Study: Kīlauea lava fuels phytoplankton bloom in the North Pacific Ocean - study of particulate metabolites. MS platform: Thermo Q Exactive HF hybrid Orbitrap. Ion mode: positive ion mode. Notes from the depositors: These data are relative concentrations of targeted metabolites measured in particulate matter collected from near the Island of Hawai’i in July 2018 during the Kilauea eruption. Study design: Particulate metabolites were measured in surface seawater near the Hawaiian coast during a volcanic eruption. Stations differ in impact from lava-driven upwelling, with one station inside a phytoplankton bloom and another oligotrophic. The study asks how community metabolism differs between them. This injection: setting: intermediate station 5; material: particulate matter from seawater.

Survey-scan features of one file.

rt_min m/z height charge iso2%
0.69 324.8081 1.0e7 - -
0.69 382.7667 9.7e6 - -
0.69 322.8110 8.0e6 - -
0.69 440.7254 6.6e6 - -
0.69 384.7637 6.0e6 - -
0.69 380.7696 5.9e6 - -
0.69 442.7225 5.4e6 - -
0.69 326.8051 4.9e6 - -
0.69 438.7284 3.3e6 - -
0.69 242.8580 2.5e6 - -
0.69 566.6717 2.5e6 - -
0.69 244.8551 2.4e6 - -
0.69 428.7598 2.4e6 - -
0.69 568.6687 2.2e6 - -
0.69 444.7195 2.0e6 - -
0.69 386.7608 1.9e6 - -
0.69 486.7184 1.7e6 - -
0.69 626.6274 1.6e6 - -
0.69 624.6303 1.4e6 - -
0.69 340.7821 1.4e6 - -
0.69 488.7155 1.3e6 - -
0.69 282.8234 1.3e6 - -
0.69 426.7627 1.2e6 - -
0.69 546.6744 1.2e6 - -
0.69 544.6772 1.2e6 - -
0.69 126.8954 1.2e6 - -
0.69 280.8263 1.1e6 - -
0.69 684.5858 1.1e6 - -
0.69 328.8021 1.1e6 - -
0.69 124.8974 1.1e6 - -
0.69 456.6995 1.1e6 - -
0.69 564.6746 1.1e6 - -
0.69 628.6242 1.0e6 - -
0.69 458.6967 9.7e5 - -
0.69 338.7850 9.6e5 - -
0.69 400.7378 9.6e5 - -
0.69 604.6329 9.5e5 - -
0.70 157.1699 2.3e7 1 -
0.70 206.8938 2.2e7 - -
0.70 208.8909 1.4e7 - -
0.70 392.7955 8.3e6 - -
0.70 332.8398 6.7e6 - -
0.70 390.7984 6.6e6 - -
0.70 334.8368 6.5e6 - -
0.70 450.7542 5.1e6 - -
0.70 268.8465 4.1e6 - -
0.70 394.7927 3.7e6 - -
0.70 252.8867 3.7e6 1 68
0.70 508.7131 3.6e6 - -
0.70 452.7513 3.3e6 - -
0.70 448.7572 3.2e6 - -
0.70 148.9353 3.0e6 - -
0.70 510.7102 2.8e6 - -
0.70 370.8011 2.7e6 - -
0.70 310.8453 2.6e6 - -
0.70 312.8424 2.5e6 - -
0.70 210.8879 1.9e6 - -
0.70 368.8040 1.8e6 - -
0.70 222.8677 1.8e6 - -
0.70 506.7160 1.7e6 - -
0.70 496.7472 1.5e6 - -
0.70 634.6591 1.5e6 - -
0.70 430.7569 1.4e6 - -
0.70 216.1706 1.4e6 - -
0.70 224.8647 1.4e6 - -
0.70 636.6561 1.3e6 - -
0.70 570.6656 1.3e6 - -
0.70 512.7073 1.2e6 - -
0.70 574.7034 1.2e6 - -
0.70 194.9282 1.2e6 - -
0.70 554.7059 1.1e6 - -
0.70 454.7483 1.1e6 - -
0.70 408.7695 1.0e6 - -
0.70 694.6148 9.9e5 - -
0.70 494.7502 9.9e5 - -
0.70 326.8231 9.6e5 - -
0.70 150.9323 9.5e5 - -
0.70 156.0420 4.5e7 1 7
0.70 216.9226 3.8e7 1 33
0.70 226.9513 1.1e7 - -
0.70 90.9771 9.7e6 - -
0.70 274.8811 6.8e6 - -
0.70 158.9640 6.6e6 - -
0.70 342.8687 5.3e6 - -
0.70 400.8273 5.1e6 - -
0.70 402.8243 5.1e6 - -
0.70 276.8783 4.5e6 - -
0.70 184.0944 4.3e6 - -
0.70 262.9155 4.0e6 - -
0.70 460.7830 3.8e6 - -
0.70 200.0683 3.5e6 - -
0.70 344.8657 3.5e6 - -
0.70 518.7419 3.1e6 - -
0.70 458.7860 3.1e6 - -
0.70 410.8561 2.9e6 - -
0.70 352.8974 2.5e6 - -
0.70 284.9100 2.4e6 - -
0.70 320.8741 2.4e6 - -
0.70 232.8966 2.2e6 - -
0.70 204.9570 2.2e6 - -
0.70 576.7004 2.1e6 - -
0.70 470.8119 2.1e6 - -
0.70 336.8338 2.1e6 - -
0.70 380.8299 2.0e6 - -
0.70 528.7706 2.0e6 - -
0.70 520.7390 2.0e6 - -
0.70 468.8149 2.0e6 - -
0.70 516.7449 2.0e6 - -
0.70 412.8531 1.9e6 - -
0.70 438.7886 1.9e6 - -
0.70 272.9443 1.9e6 - -
0.70 264.9127 1.9e6 - -
0.70 322.8713 1.9e6 - -
0.70 378.8328 1.8e6 - -
0.70 586.7292 1.8e6 - -
0.70 462.7801 1.8e6 - -
0.70 578.6975 1.7e6 - -
0.70 404.8215 1.7e6 - -
0.70 330.9029 1.7e6 - -
0.70 526.7737 1.6e6 - -
0.70 388.8616 1.6e6 - -
0.70 278.8931 1.5e6 - -
0.70 211.1052 1.4e6 - -
0.70 377.1456 1.3e6 - -
0.70 182.0788 1.3e6 - -
0.70 506.7762 1.3e6 - -
0.70 584.7322 1.2e6 - -
0.70 644.6878 1.2e6 - -
0.70 588.7262 1.1e6 - -
0.70 390.8587 1.1e6 - -
0.70 446.8203 1.1e6 - -
0.70 556.7030 1.1e6 - -
0.70 436.7915 1.1e6 - -
0.70 646.6850 1.1e6 - -
0.70 448.8173 1.1e6 - -
0.70 440.7857 1.0e6 - -
0.70 220.9344 9.9e5 - -
0.70 498.7443 9.8e5 - -
0.70 702.6464 9.5e5 - -
0.70 564.7347 9.3e5 - -
0.71 140.0681 7.2e7 1 -
0.71 247.1652 6.7e6 1 -
0.71 236.0715 6.5e6 1 -
0.71 154.0838 5.3e6 - -
0.71 137.0631 2.6e6 - -
0.71 170.0577 1.8e6 - -
0.71 258.1311 1.3e6 - -
0.71 164.1281 1.3e6 - -
0.71 104.1073 4.1e7 1 -
0.71 135.0474 9.1e6 1 4
0.72 98.0581 8.5e6 - -
0.72 269.1251 6.7e6 - -
0.72 121.0683 3.8e6 - -
0.72 122.0715 2.0e6 - -
0.72 229.1546 1.3e6 - -
0.72 148.0609 9.7e5 - -
0.73 123.1147 1.3e6 - -
0.73 193.1547 1.0e6 - -
0.73 116.0708 9.8e5 - -
0.73 179.0735 2.0e7 1 4
0.73 151.1440 1.1e7 1 -
0.73 162.1124 6.7e6 1 -
0.73 176.1281 3.0e6 - -
0.73 294.7819 1.9e6 - -
0.73 236.1492 1.1e6 - -
0.73 254.9867 1.0e6 - -
0.74 118.0864 7.4e7 1 -
0.74 132.1019 2.9e7 1 -
0.74 126.1366 3.7e6 - -
0.74 165.0580 3.2e6 - -
0.74 143.9968 2.5e6 - -
0.74 143.0815 2.4e6 - -
0.74 160.0968 1.4e6 - -
0.74 117.0549 1.3e6 - -
0.74 348.7464 9.7e5 - -
0.74 114.0777 1.8e6 - -
0.74 410.6992 1.4e6 - -
0.74 282.8347 9.2e5 - -
0.75 350.7435 2.2e6 1 91
0.75 95.0443 1.2e6 - -
0.75 408.7022 1.2e6 - -
0.75 338.7963 9.7e5 - -
0.75 146.1175 1.9e7 1 -
0.75 125.9864 4.6e6 - -
0.75 164.0668 3.6e6 1 -
0.75 124.0413 2.7e6 - -
0.75 292.7848 2.5e6 1 -
0.75 222.8790 2.4e6 - -
0.75 158.1036 2.2e6 - -
0.75 147.0474 1.9e6 - -
0.75 290.7877 1.5e6 1 -
0.75 280.8377 1.4e6 - -
0.76 245.1132 3.7e6 1 -
0.76 209.0842 1.0e6 - -
0.76 144.1018 9.8e6 1 -
0.76 246.0972 4.4e6 1 -
0.76 353.0555 3.6e6 1 -
0.76 206.1387 1.4e6 - -
0.77 94.0455 5.4e6 - -
0.77 141.0508 5.1e6 - -
